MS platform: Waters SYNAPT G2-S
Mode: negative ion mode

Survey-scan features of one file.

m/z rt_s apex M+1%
483.170 313 2.5e3 42
265.142 313 1.8e3 -
443.187 313 9.7e2 26
218.995 313 5.7e2 -
196.096 313 4.5e2 -
520.176 313 3.8e2 -
440.162 313 3.5e2 -
395.167 313 3.3e2 -
391.192 314 2.0e3 31
320.150 314 1.0e3 -
200.128 314 6.1e2 -
157.086 314 5.9e2 -
191.110 314 3.2e2 -
403.102 314 3.2e2 -
211.132 314 3.0e2 -
245.010 314 2.7e2 -
333.130 314 2.4e2 -
459.174 314 2.1e2 -
270.046 315 8.5e2 -
162.021 315 4.3e2 -
475.118 315 3.8e2 -
411.162 315 3.7e2 -
171.101 315 3.4e2 -
329.024 315 3.0e2 -
352.130 315 2.9e2 -
411.197 315 2.2e2 -
284.147 316 4.4e3 16
355.135 316 2.5e3 18
334.129 316 1.0e3 21
429.170 316 6.4e2 -
389.175 316 4.7e2 -
271.057 316 4.0e2 -
322.092 316 3.8e2 -
695.168 316 3.5e2 -
371.169 316 3.1e2 -
399.162 316 2.8e2 -
376.138 316 2.8e2 -
288.124 316 2.7e2 -
487.080 316 2.5e2 -
373.182 317 1.3e3 23
435.217 317 1.3e3 -
475.081 317 8.3e2 -
130.965 317 5.4e2 -
381.151 317 4.3e2 -
350.001 318 1.9e3 -
245.137 318 1.3e3 -
174.955 318 9.5e2 -
256.154 318 8.0e2 -
282.131 318 7.8e2 -
350.994 318 6.0e2 -
429.207 318 6.0e2 -
262.109 318 5.8e2 -
497.065 318 4.8e2 -
637.129 318 4.5e2 41
493.128 318 3.8e2 -
283.152 318 2.7e2 -
608.125 318 2.6e2 -
473.138 319 2.7e3 -
339.104 319 1.2e3 -
270.132 319 9.6e2 -
299.182 319 3.5e2 -
301.055 319 3.1e2 -
266.137 320 2.7e3 17
263.126 320 1.2e3 17
459.217 320 6.8e2 -
443.182 320 2.4e2 -
254.099 322 7.5e2 -
365.012 322 6.1e2 -
375.162 322 4.0e2 -
255.157 322 3.0e2 -
267.120 323 6.7e2 -
527.037 323 3.6e2 -
433.106 324 1.4e3 22
456.151 324 1.3e3 19
157.122 324 5.5e2 -
343.137 324 4.4e2 -
299.053 324 3.5e2 -
273.168 324 3.3e2 -
214.964 324 2.6e2 -
547.003 324 2.4e2 -
199.132 324 2.4e2 -
357.116 324 2.3e2 -
471.083 325 1.9e3 20
350.999 325 4.6e2 -
146.960 325 2.5e2 -
445.201 325 2.4e2 -
547.066 325 2.2e2 -
273.074 326 3.5e3 16
191.142 326 9.4e2 -
379.008 326 7.2e2 -
225.052 326 4.3e2 -
382.012 326 4.2e2 -
447.122 326 3.9e2 -
201.112 327 3.0e3 -
473.065 327 2.9e3 25
243.121 327 1.4e3 -
297.037 327 1.1e3 -
237.051 327 5.8e2 -
495.047 327 4.9e2 -
289.065 327 2.9e2 -
285.168 327 2.8e2 -
265.106 327 2.4e2 -
370.979 327 2.3e2 -
513.058 327 2.2e2 -
463.082 327 2.1e2 -
280.116 328 8.4e2 -
283.047 328 7.2e2 -
461.137 328 5.5e2 -
137.096 328 2.7e2 -
473.138 329 2.5e3 31
439.155 329 2.2e3 32
175.023 329 1.3e3 -
113.024 329 1.1e3 -
439.062 329 9.6e2 -
526.027 329 5.1e2 -
369.115 329 4.5e2 -
410.122 330 3.7e3 24
527.075 330 1.2e3 -
377.177 330 1.1e3 -
389.118 330 4.0e2 -
401.141 330 3.8e2 -
313.162 330 2.9e2 -
387.161 331 2.6e3 -
273.168 331 5.1e2 -
379.140 332 8.8e2 -
198.112 332 5.0e2 -
268.152 332 3.9e2 -
267.159 332 2.2e2 -
270.132 334 6.7e2 -
857.167 334 5.9e2 48
537.119 334 5.4e2 -
369.110 334 3.3e2 -
403.191 334 2.7e2 -
242.138 335 3.6e3 -
116.035 335 1.6e3 -
260.094 335 1.1e3 -
557.125 336 1.5e3 -
453.168 336 1.0e3 -
260.987 336 5.3e2 -
297.168 336 3.6e2 -
696.171 336 3.0e2 -
264.084 336 3.0e2 -
397.143 337 2.1e3 13
196.097 337 1.5e3 -
447.124 337 7.6e2 -
413.176 337 6.4e2 -
234.972 337 6.3e2 -
598.116 337 4.4e2 -
828.156 337 3.2e2 -
248.989 337 2.6e2 -
245.137 338 2.4e3 -
459.087 338 2.0e3 20
229.143 338 5.6e2 -
273.982 338 5.1e2 -
477.134 338 4.2e2 -
191.018 338 2.9e2 -
371.167 338 2.3e2 -
267.064 339 2.4e3 23
343.114 339 1.6e3 -
404.168 339 1.3e3 -
113.024 339 1.2e3 -
325.137 339 1.2e3 -
511.078 339 1.2e3 -
373.183 339 1.0e3 -
166.086 339 9.9e2 -
695.164 339 9.9e2 -
299.183 339 6.9e2 -
415.184 339 6.5e2 -
254.138 339 6.4e2 -
329.157 339 4.4e2 -
292.000 339 3.4e2 -
175.024 340 1.9e3 -
336.022 340 1.2e3 -
252.040 340 1.0e3 -
280.116 340 8.5e2 -
433.107 340 4.5e2 -
315.099 340 4.1e2 -
579.109 340 4.0e2 -
221.078 341 3.6e3 -
373.125 341 3.2e3 12
507.144 341 1.3e3 -
285.038 341 1.0e3 -
445.238 341 9.6e2 -
857.158 341 6.9e2 -
445.072 341 5.5e2 -
436.157 341 2.7e2 -
568.103 341 2.2e2 -
285.132 342 3.2e3 -
241.143 342 1.3e3 -
287.184 342 1.2e3 -
343.208 342 8.8e2 -
427.156 342 8.6e2 -
479.096 342 6.4e2 -
273.074 342 5.4e2 -
558.128 342 4.5e2 -
251.127 342 4.5e2 -
307.113 342 3.8e2 -
203.082 342 2.7e2 -
639.145 342 2.6e2 -
267.096 342 2.3e2 -
463.118 343 2.3e3 -
371.130 343 1.9e3 -
135.008 343 1.8e3 -
395.166 343 1.4e3 31
577.110 343 1.2e3 29
385.145 343 1.2e3 -
285.074 343 6.6e2 -
401.179 343 4.8e2 -
266.098 343 4.6e2 -
272.154 343 3.7e2 -
554.102 343 3.5e2 -
547.008 343 3.5e2 -
481.201 343 3.3e2 -
109.029 344 2.7e3 10
365.029 344 1.2e3 27
409.173 344 9.0e2 -
389.174 344 8.2e2 -
197.116 344 6.4e2 -
258.989 344 5.6e2 -
357.096 344 4.6e2 -
462.958 344 4.3e2 -
196.052 344 2.8e2 -
559.108 344 2.1e2 -
443.187 346 1.7e3 -
154.022 346 1.6e3 -
459.217 346 1.3e3 -
473.101 346 1.2e3 -
223.038 346 1.0e3 -
439.159 346 9.4e2 -
195.044 346 7.0e2 -
167.050 346 2.7e2 -
435.220 346 2.5e2 -
363.162 347 2.6e3 -
429.207 347 1.8e3 28
381.097 347 1.3e3 23
688.991 347 9.6e2 -
827.154 347 8.8e2 -
359.166 347 6.7e2 -
209.058 347 6.1e2 -
373.146 347 5.7e2 -
271.059 347 4.0e2 -
266.137 347 3.9e2 -
421.145 347 3.8e2 -
352.017 347 3.8e2 -
400.990 347 3.8e2 -
608.124 347 3.3e2 -
136.012 347 2.2e2 -
271.152 348 2.1e3 -
267.132 348 9.8e2 -
411.197 348 9.2e2 -
224.045 348 8.8e2 -
1105.518 348 3.4e2 -
219.103 348 3.3e2 -
677.291 349 9.2e2 37
459.225 349 6.6e2 -
429.169 349 6.5e2 -
208.051 349 4.5e2 -
461.233 349 3.9e2 -
197.060 349 3.2e2 -
333.653 349 3.1e2 -
638.135 349 2.7e2 -
432.219 350 2.6e3 -
351.014 350 1.8e3 -
431.223 350 1.1e3 -
401.139 350 1.0e3 -
359.132 350 9.1e2 -
527.041 350 7.6e2 -
291.087 350 5.3e2 -
621.100 350 5.0e2 -
367.009 350 4.3e2 -
372.142 350 4.2e2 -
164.070 350 3.7e2 -
343.129 350 2.8e2 -
245.137 351 3.9e3 -
287.147 351 1.4e3 -
441.173 351 1.3e3 -
157.122 351 1.1e3 -
486.173 351 9.0e2 -
295.118 351 8.0e2 -
225.053 351 7.2e2 -
447.192 351 6.1e2 -
265.143 351 6.0e2 -
337.010 351 4.5e2 -
225.114 351 3.2e2 -
376.139 351 2.9e2 -
525.146 352 1.6e3 29
358.129 352 1.5e3 -
303.140 352 1.5e3 -
477.133 352 1.3e3 -
725.335 352 9.8e2 -
1037.358 352 7.2e2 -
270.172 352 4.0e2 -
268.035 353 2.8e3 -
503.077 353 2.3e3 -
333.152 353 8.8e2 -
240.041 353 7.1e2 -
399.163 353 5.2e2 -
341.119 353 2.7e2 -
511.047 353 2.6e2 -
357.151 353 2.2e2 -
525.026 354 3.5e3 25
284.148 354 2.9e3 -
445.238 354 2.2e3 -
497.069 354 1.5e3 31
407.169 354 1.4e3 -
341.099 354 1.3e3 -
268.153 354 1.2e3 -
287.104 354 7.5e2 -
397.182 354 7.4e2 -
318.135 354 6.7e2 -
555.109 354 5.6e2 -
213.112 354 4.7e2 -
357.000 354 2.8e2 -
320.147 355 3.1e3 -
211.042 355 2.8e3 15
269.042 355 2.3e3 -
427.155 355 1.8e3 -
281.100 355 9.9e2 -
637.130 355 5.8e2 -
215.000 355 5.4e2 -
398.070 355 5.1e2 -
397.143 355 4.6e2 -
530.061 355 4.3e2 -
359.016 355 4.2e2 -
367.174 355 4.1e2 -
397.055 355 3.4e2 -
218.979 355 3.1e2 -
292.119 355 2.6e2 -
569.093 355 2.2e2 -
303.214 356 3.1e3 -
113.024 356 2.4e3 -
291.142 356 2.1e3 -
551.252 356 1.5e3 -
373.182 356 1.5e3 25
239.067 356 1.2e3 -
345.152 356 9.0e2 -
425.176 356 8.3e2 -
362.159 356 8.3e2 -
453.172 356 6.1e2 -
472.214 356 4.5e2 -
423.161 356 4.2e2 -
301.036 356 3.6e2 -
244.996 356 3.1e2 -
455.090 358 4.4e3 -
589.104 358 3.5e3 26
267.121 358 2.4e3 -
797.142 358 2.3e3 44
677.291 358 2.2e3 -
155.107 358 2.1e3 -
299.053 358 1.3e3 -
361.138 358 1.2e3 -
240.122 358 1.1e3 -
183.102 358 1.0e3 -
285.038 358 9.9e2 -
654.288 358 8.9e2 51
359.167 358 7.9e2 22
359.131 358 7.6e2 -
443.186 358 6.4e2 -
119.049 358 5.5e2 -
321.039 358 3.9e2 -
214.964 358 2.5e2 -
481.155 359 1.9e3 -
529.058 359 1.4e3 -
508.215 359 1.4e3 -
403.156 359 8.8e2 -
361.183 359 8.0e2 -
229.142 359 6.7e2 -
669.292 359 6.6e2 -
582.269 359 6.6e2 -
227.127 359 6.0e2 -
379.029 359 5.8e2 -
569.086 359 4.9e2 -
137.097 359 4.9e2 -
559.102 359 4.5e2 -
255.064 359 4.5e2 -
383.037 359 4.3e2 -
381.159 359 3.2e2 -
393.187 359 3.0e2 -
199.132 360 4.4e3 15
404.169 360 1.4e3 22
303.141 360 1.0e3 -
401.176 360 9.8e2 -
269.137 360 8.7e2 -
267.158 360 8.1e2 -
455.184 360 7.3e2 -
461.103 360 6.6e2 -
363.176 360 5.8e2 -
383.041 360 5.7e2 -
174.955 360 4.7e2 -
578.116 360 3.0e2 -
1003.183 360 2.9e2 -
408.170 360 2.5e2 -
198.112 361 3.0e3 22
199.005 361 2.0e3 -
200.128 361 1.7e3 -
413.176 361 1.5e3 -
364.993 361 1.5e3 -
371.130 361 1.3e3 -
285.168 361 1.2e3 -
343.209 361 1.0e3 -
